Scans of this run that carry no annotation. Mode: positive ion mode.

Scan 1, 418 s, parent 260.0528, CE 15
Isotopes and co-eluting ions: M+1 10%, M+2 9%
{"data": [[104.108,714],[107.070,361],[119.159,734],[144.060,285],[168.082,591],[175.098,550],[177.982,999],[180.174,632],[190.138,306],[203.824,550],[219.036,897],[220.173,632],[231.146,469],[243.024,387]]}

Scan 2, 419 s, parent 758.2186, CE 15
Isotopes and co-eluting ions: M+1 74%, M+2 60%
{"data": [[147.066,233],[148.062,42],[149.044,76],[166.065,52],[184.073,199],[185.080,61],[207.033,186],[208.036,37],[221.087,188],[222.082,104],[266.999,77],[281.051,999],[282.046,115],[282.052,101],[324.984,55],[326.966,107],[341.020,538],[342.011,42],[355.066,110],[355.074,63],[357.069,54],[371.109,42],[400.986,36],[415.036,126],[418.037,49],[418.161,37],[429.087,262],[430.084,66],[431.091,60],[503.097,76],[503.111,49],[504.110,50],[505.098,58],[595.955,53],[758.209,49],[758.223,45]]}

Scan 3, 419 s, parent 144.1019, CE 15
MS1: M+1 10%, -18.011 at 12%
{"data": [[117.578,46],[144.102,999]]}

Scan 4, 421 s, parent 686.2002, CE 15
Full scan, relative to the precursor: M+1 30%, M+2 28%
{"data": [[104.110,440],[144.039,279],[147.067,198],[149.047,188],[207.039,220],[221.044,199],[221.087,245],[223.084,263],[266.997,469],[268.002,287],[270.992,225],[271.112,188],[281.052,360],[293.688,215],[324.988,295],[341.014,999],[342.020,623],[342.290,177],[343.009,290],[343.019,393],[344.014,236],[351.773,231],[356.066,260],[356.075,674],[357.063,397],[357.072,322],[367.734,199],[429.082,515],[431.079,295],[432.087,204],[471.949,263],[587.558,311],[618.903,247],[630.599,215],[655.854,182],[686.204,371]]}

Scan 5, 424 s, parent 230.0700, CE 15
{"data": [[128.047,454],[132.086,787],[158.096,726],[174.089,515],[215.151,999]]}

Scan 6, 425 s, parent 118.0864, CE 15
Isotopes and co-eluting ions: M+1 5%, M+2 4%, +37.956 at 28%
{"data": [[106.003,999],[107.470,999],[110.588,487],[110.707,487],[113.415,487],[115.551,589],[115.716,743],[118.088,384]]}

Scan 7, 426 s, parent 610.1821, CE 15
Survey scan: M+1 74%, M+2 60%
{"data": [[120.078,203],[135.858,134],[147.067,521],[176.011,470],[207.158,134],[221.086,839],[221.242,261],[222.088,267],[239.090,134],[248.197,216],[255.144,140],[265.019,146],[266.994,507],[267.998,561],[281.050,999],[281.062,177],[326.964,375],[351.136,229],[355.068,881],[355.075,690],[356.065,197],[356.071,528],[357.063,528],[400.986,343],[415.716,153],[416.030,197],[426.835,140],[428.721,165],[471.122,178],[482.196,254],[497.603,222],[525.253,330],[529.041,159],[544.014,140],[549.586,330],[610.177,146]]}

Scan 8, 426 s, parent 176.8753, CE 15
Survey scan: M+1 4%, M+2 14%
{"data": [[117.062,511],[135.085,999],[144.081,883],[149.109,325],[162.087,465],[167.957,418]]}

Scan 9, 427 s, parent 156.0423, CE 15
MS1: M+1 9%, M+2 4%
{"data": [[130.065,792],[138.755,999]]}

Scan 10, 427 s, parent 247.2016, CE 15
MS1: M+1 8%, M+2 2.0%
{"data": [[104.107,999],[105.107,87],[105.116,55],[106.115,127],[118.089,77],[128.060,53],[143.086,46],[148.069,49],[160.955,99],[163.976,142],[190.989,43],[192.086,68],[209.005,59],[218.123,80],[223.173,121],[243.179,43]]}

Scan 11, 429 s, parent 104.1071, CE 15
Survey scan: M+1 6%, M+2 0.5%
{"data": [[100.008,22],[102.393,16],[104.107,999]]}

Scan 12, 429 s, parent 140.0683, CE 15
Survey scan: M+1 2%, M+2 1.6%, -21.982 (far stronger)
{"data": [[108.773,999],[132.807,583],[134.714,874]]}

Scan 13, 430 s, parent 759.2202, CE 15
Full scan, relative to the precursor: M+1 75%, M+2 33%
{"data": [[147.066,118],[149.041,129],[184.077,99],[207.033,169],[221.084,101],[223.083,66],[247.213,73],[265.022,61],[266.999,58],[267.994,58],[281.052,999],[282.049,254],[283.047,135],[284.053,75],[324.989,89],[326.964,106],[341.014,172],[341.021,110],[342.009,95],[343.019,104],[355.072,169],[357.970,70],[359.021,65],[360.028,60],[371.665,94],[400.980,133],[415.026,184],[429.085,99],[431.097,56],[503.099,164],[504.111,107],[504.395,55],[506.284,60],[542.951,97],[591.084,87],[645.668,70]]}

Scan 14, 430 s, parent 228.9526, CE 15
{"data": [[109.051,593],[124.045,687],[202.221,999],[218.102,593],[221.184,687]]}

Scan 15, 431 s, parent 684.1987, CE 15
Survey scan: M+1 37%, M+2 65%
{"data": [[147.062,230],[149.043,109],[207.033,301],[221.083,502],[223.090,92],[245.134,115],[250.963,98],[266.990,193],[267.001,92],[281.049,206],[283.838,167],[324.982,101],[325.984,97],[327.979,112],[339.973,92],[341.010,234],[341.020,999],[342.017,854],[343.013,210],[355.069,388],[356.065,118],[357.067,210],[360.026,103],[360.122,181],[429.091,660],[430.080,138],[430.096,86],[431.088,123],[457.950,115],[536.730,106],[581.600,144],[607.479,138],[621.347,89],[659.171,89],[684.191,94],[684.208,124]]}

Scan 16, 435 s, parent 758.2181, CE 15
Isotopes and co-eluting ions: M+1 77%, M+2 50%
{"data": [[147.066,328],[156.042,51],[184.073,173],[207.030,227],[207.038,45],[221.084,149],[221.190,74],[222.076,41],[245.042,71],[265.021,64],[281.051,999],[282.045,81],[282.051,254],[282.059,46],[283.044,99],[283.052,109],[324.986,129],[326.966,126],[341.016,423],[342.016,114],[343.010,64],[355.055,43],[355.066,126],[357.068,60],[400.985,61],[415.032,279],[416.045,42],[417.038,51],[429.079,49],[429.090,82],[431.078,56],[503.101,158],[509.498,91],[599.642,45],[665.105,43],[758.229,111]]}

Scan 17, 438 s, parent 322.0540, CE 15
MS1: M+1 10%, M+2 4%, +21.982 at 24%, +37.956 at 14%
{"data": [[113.056,820],[115.948,268],[127.058,660],[140.065,284],[161.071,268],[164.960,518],[168.049,696],[175.084,339],[190.988,375],[191.001,410],[205.013,999],[221.187,285],[229.139,339],[240.897,339],[248.986,321],[252.970,410],[260.160,285],[262.202,500],[265.025,410],[279.061,375],[281.048,678],[282.046,268],[282.138,589],[287.207,339],[295.719,303],[305.183,428]]}

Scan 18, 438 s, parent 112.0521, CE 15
{"data": [[107.688,999]]}

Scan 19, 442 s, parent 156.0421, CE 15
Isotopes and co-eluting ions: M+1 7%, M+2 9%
{"data": [[103.060,746],[112.955,971],[117.071,706],[128.059,999]]}

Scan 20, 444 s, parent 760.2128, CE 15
{"data": [[147.065,312],[148.071,162],[149.047,261],[184.074,210],[184.080,172],[207.033,236],[221.084,776],[222.081,126],[266.997,115],[281.049,999],[282.045,355],[282.055,703],[283.049,592],[284.033,131],[285.047,146],[299.059,159],[326.964,261],[326.991,146],[341.012,794],[342.019,370],[343.002,189],[343.010,121],[343.020,116],[344.017,175],[355.068,120],[356.067,302],[357.057,272],[357.066,173],[403.986,213],[429.086,646],[430.093,177],[451.893,121],[493.762,398],[504.101,162],[505.105,251],[760.205,211]]}

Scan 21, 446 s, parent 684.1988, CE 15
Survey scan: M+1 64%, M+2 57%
{"data": [[147.063,128],[147.070,66],[149.045,90],[177.945,67],[207.032,343],[221.084,386],[221.089,297],[221.136,67],[222.090,71],[251.177,76],[265.015,99],[266.994,204],[267.000,289],[268.998,64],[281.049,199],[282.053,190],[324.982,225],[325.985,103],[326.986,62],[341.015,999],[341.025,315],[342.015,623],[343.016,207],[355.070,681],[356.069,147],[400.980,117],[429.079,128],[429.090,547],[430.074,86],[430.087,137],[431.085,108],[472.194,82],[493.030,80],[620.891,80],[664.320,70],[684.205,99]]}

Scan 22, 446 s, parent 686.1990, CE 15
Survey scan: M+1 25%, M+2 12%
{"data": [[147.063,535],[149.065,262],[207.029,219],[208.034,290],[221.083,999],[268.002,282],[281.053,306],[282.048,572],[283.052,226],[296.799,257],[324.987,306],[341.012,506],[341.020,499],[342.016,938],[342.022,259],[343.011,956],[343.021,598],[345.014,328],[355.072,838],[356.074,213],[357.071,292],[400.979,290],[401.994,202],[416.037,295],[429.087,874],[430.085,448],[431.088,683],[438.726,246],[474.029,251],[492.044,230],[499.259,202],[512.036,333],[560.532,197],[654.971,208],[664.353,219],[686.201,194]]}

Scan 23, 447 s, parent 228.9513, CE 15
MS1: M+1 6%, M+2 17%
{"data": [[126.039,617],[138.039,999],[146.038,458],[149.083,264],[170.108,370],[182.939,264],[183.091,352],[186.127,247],[217.159,511]]}

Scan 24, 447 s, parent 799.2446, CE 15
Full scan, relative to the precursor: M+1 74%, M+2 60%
{"data": [[109.100,500],[177.113,480],[185.078,307],[274.888,269],[276.962,346],[285.012,327],[304.747,346],[355.080,692],[378.885,442],[389.891,288],[389.963,423],[398.257,365],[425.867,403],[428.743,442],[436.995,384],[444.192,307],[490.376,365],[502.142,749],[507.385,461],[519.363,461],[527.881,500],[532.509,999],[553.810,327],[562.477,461],[571.415,423],[621.697,826],[626.209,327],[638.072,327],[681.995,365],[710.907,288],[714.548,288],[727.655,327],[771.397,519],[772.552,288],[782.766,384],[795.782,519]]}

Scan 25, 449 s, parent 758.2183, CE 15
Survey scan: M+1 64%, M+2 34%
{"data": [[147.064,144],[149.043,65],[149.048,62],[207.033,257],[221.084,251],[221.089,114],[222.083,58],[223.083,64],[266.867,35],[266.997,52],[267.003,36],[268.001,36],[281.050,999],[282.044,64],[282.053,152],[283.041,55],[283.047,88],[283.058,64],[299.061,35],[326.962,161],[326.970,123],[327.964,71],[341.015,673],[343.013,36],[355.066,206],[359.020,49],[389.100,45],[415.031,87],[416.035,60],[429.091,115],[430.093,35],[503.113,44],[504.103,54],[577.142,37],[679.161,41],[758.216,111]]}

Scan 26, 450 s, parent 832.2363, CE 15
{"data": [[147.063,133],[207.034,234],[221.083,242],[221.089,53],[222.085,118],[238.141,80],[265.015,52],[266.994,126],[267.000,309],[267.998,91],[268.006,72],[281.052,662],[282.052,315],[283.047,75],[306.935,67],[326.969,69],[341.014,97],[342.014,53],[355.069,999],[356.063,123],[356.072,504],[357.061,95],[357.070,155],[359.027,52],[403.980,69],[415.036,87],[417.039,54],[429.084,53],[430.093,93],[431.093,65],[477.996,51],[504.109,65],[575.369,51],[770.003,47],[823.180,52],[832.237,153]]}

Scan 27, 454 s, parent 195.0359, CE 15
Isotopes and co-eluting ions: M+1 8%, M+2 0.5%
{"data": [[116.967,999],[116.993,197],[118.149,173],[120.833,259],[123.093,530],[124.075,234],[135.044,296],[136.075,259],[138.117,173],[153.059,481],[158.104,268],[170.014,256],[181.167,234]]}

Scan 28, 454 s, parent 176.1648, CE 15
{"data": [[103.955,480],[115.044,736],[116.141,512],[119.090,991],[120.084,608],[120.980,204],[120.984,999],[135.031,543],[159.093,863],[162.028,563],[163.093,448],[174.091,608]]}

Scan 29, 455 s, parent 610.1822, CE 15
{"data": [[147.067,645],[148.070,96],[150.043,100],[202.179,165],[221.086,662],[221.169,142],[265.018,249],[266.998,999],[268.993,100],[279.938,123],[281.044,147],[281.052,427],[282.052,188],[311.289,107],[326.961,105],[326.969,220],[328.969,291],[332.961,92],[355.067,717],[355.079,385],[356.072,299],[358.067,107],[358.209,153],[359.071,119],[367.718,238],[384.941,187],[400.980,137],[400.990,160],[401.979,153],[428.834,134],[436.490,360],[499.244,92],[527.378,96],[527.946,119],[566.228,127],[602.897,169]]}

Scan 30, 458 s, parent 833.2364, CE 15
{"data": [[147.067,52],[185.961,85],[190.997,55],[207.031,149],[221.081,71],[221.087,149],[222.079,46],[222.086,194],[266.993,89],[266.999,190],[269.001,83],[281.052,596],[282.048,111],[283.049,193],[324.987,61],[326.959,45],[326.967,86],[332.954,69],[338.977,48],[341.016,119],[342.022,102],[343.015,237],[355.070,999],[356.067,441],[357.065,275],[358.062,51],[400.981,71],[415.035,91],[416.025,78],[416.039,49],[417.040,52],[429.085,66],[503.101,83],[688.425,56],[753.999,53],[833.228,156]]}

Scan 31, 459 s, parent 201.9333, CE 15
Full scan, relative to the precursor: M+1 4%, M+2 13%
{"data": [[107.060,609],[129.070,413],[145.041,804],[150.064,999],[150.855,366],[159.093,755],[159.114,512],[163.970,707],[171.097,341],[191.961,509]]}

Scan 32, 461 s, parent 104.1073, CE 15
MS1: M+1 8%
{"data": [[101.427,234],[104.106,999]]}

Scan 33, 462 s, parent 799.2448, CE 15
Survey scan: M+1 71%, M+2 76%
{"data": [[120.066,485],[176.878,558],[184.074,735],[201.935,852],[226.038,529],[247.112,500],[272.918,426],[278.845,676],[295.131,558],[339.188,588],[350.928,602],[364.901,558],[365.013,529],[383.948,602],[386.774,881],[392.316,617],[410.495,632],[423.049,470],[480.095,455],[495.437,588],[545.734,426],[549.950,500],[581.452,999],[590.866,720],[604.393,514],[605.123,455],[625.956,735],[638.563,514],[641.788,661],[652.044,426],[674.344,455],[684.542,529],[697.383,441],[729.930,970],[738.747,573],[767.901,426]]}

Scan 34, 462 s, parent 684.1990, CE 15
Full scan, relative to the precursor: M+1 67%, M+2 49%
{"data": [[127.036,66],[147.066,274],[147.070,67],[148.063,60],[185.959,152],[201.933,60],[207.032,311],[208.034,85],[221.082,247],[221.090,55],[225.047,95],[256.048,359],[259.810,115],[267.001,403],[268.003,83],[281.050,350],[282.048,67],[291.747,61],[309.798,59],[312.962,56],[324.986,235],[326.961,54],[326.982,81],[341.016,999],[342.013,264],[343.015,197],[355.069,370],[356.070,110],[357.064,81],[400.984,202],[429.087,481],[430.082,102],[431.082,77],[431.094,97],[642.944,55],[684.193,105]]}

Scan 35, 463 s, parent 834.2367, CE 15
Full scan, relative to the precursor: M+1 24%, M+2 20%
{"data": [[147.066,440],[185.959,136],[202.204,88],[209.041,125],[221.082,616],[222.087,480],[223.083,185],[266.997,118],[281.051,808],[282.051,431],[284.055,183],[285.005,99],[299.059,106],[326.970,86],[341.019,360],[342.019,273],[343.010,218],[355.067,999],[356.072,625],[357.060,272],[357.071,335],[400.984,121],[407.986,95],[416.039,131],[430.089,119],[465.737,101],[513.946,101],[536.313,114],[563.499,132],[579.120,90],[589.518,101],[634.494,86],[640.508,84],[757.824,86],[768.356,95],[834.241,251]]}

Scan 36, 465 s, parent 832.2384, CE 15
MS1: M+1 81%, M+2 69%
{"data": [[147.063,68],[147.069,66],[148.066,46],[149.048,47],[207.031,195],[221.084,476],[222.079,93],[222.086,71],[225.041,68],[265.020,64],[266.998,218],[267.004,111],[267.999,46],[281.052,605],[282.047,136],[283.047,68],[283.055,46],[324.226,42],[326.968,62],[332.956,83],[339.043,44],[341.017,365],[342.015,53],[355.070,999],[356.076,214],[357.068,236],[400.981,114],[401.984,60],[415.037,225],[417.038,47],[429.087,119],[452.063,63],[503.108,60],[574.465,44],[635.375,48],[832.231,189]]}

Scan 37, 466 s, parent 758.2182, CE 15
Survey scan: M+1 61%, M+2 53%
{"data": [[147.065,226],[149.046,120],[184.076,48],[201.932,71],[207.031,106],[208.030,39],[209.029,55],[210.017,30],[221.084,253],[222.086,39],[265.017,34],[266.998,158],[267.996,51],[281.050,999],[282.050,176],[282.055,55],[283.051,158],[299.065,31],[301.061,35],[324.983,37],[326.963,195],[341.017,436],[342.017,146],[344.983,33],[355.069,173],[355.078,36],[356.074,31],[359.028,31],[400.986,37],[415.036,228],[416.037,31],[429.084,212],[430.084,43],[503.108,146],[504.108,93],[758.216,70]]}

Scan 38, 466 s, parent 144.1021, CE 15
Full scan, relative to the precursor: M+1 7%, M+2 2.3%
{"data": [[102.055,545],[112.023,726],[144.100,999]]}

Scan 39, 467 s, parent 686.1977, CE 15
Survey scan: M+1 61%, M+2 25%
{"data": [[124.912,167],[147.063,155],[148.065,243],[149.043,197],[155.080,200],[160.903,164],[185.958,333],[208.033,275],[221.084,542],[222.088,233],[266.996,460],[268.000,237],[268.995,359],[281.051,260],[282.048,328],[283.046,232],[295.102,249],[297.100,138],[328.962,147],[341.015,206],[341.022,285],[342.019,859],[343.019,699],[355.067,309],[356.069,234],[357.064,373],[360.035,175],[400.988,267],[401.981,178],[429.089,184],[430.083,198],[430.095,316],[431.087,999],[571.104,192],[644.385,232],[686.197,268]]}

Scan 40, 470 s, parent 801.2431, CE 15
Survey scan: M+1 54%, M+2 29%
{"data": [[171.134,296],[185.095,500],[201.932,999],[203.940,350],[267.021,278],[275.111,426],[275.324,370],[295.000,444],[374.828,611],[437.979,500],[465.067,259],[473.925,259],[473.936,314],[475.931,629],[489.042,314],[491.903,333],[533.460,296],[549.483,481],[578.891,259],[604.949,407],[605.551,278],[605.936,537],[611.843,314],[636.973,351],[654.156,333],[675.322,574],[692.000,259],[692.180,407],[731.206,333],[756.346,777],[787.243,370]]}

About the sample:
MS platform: Waters SYNAPT G2-S
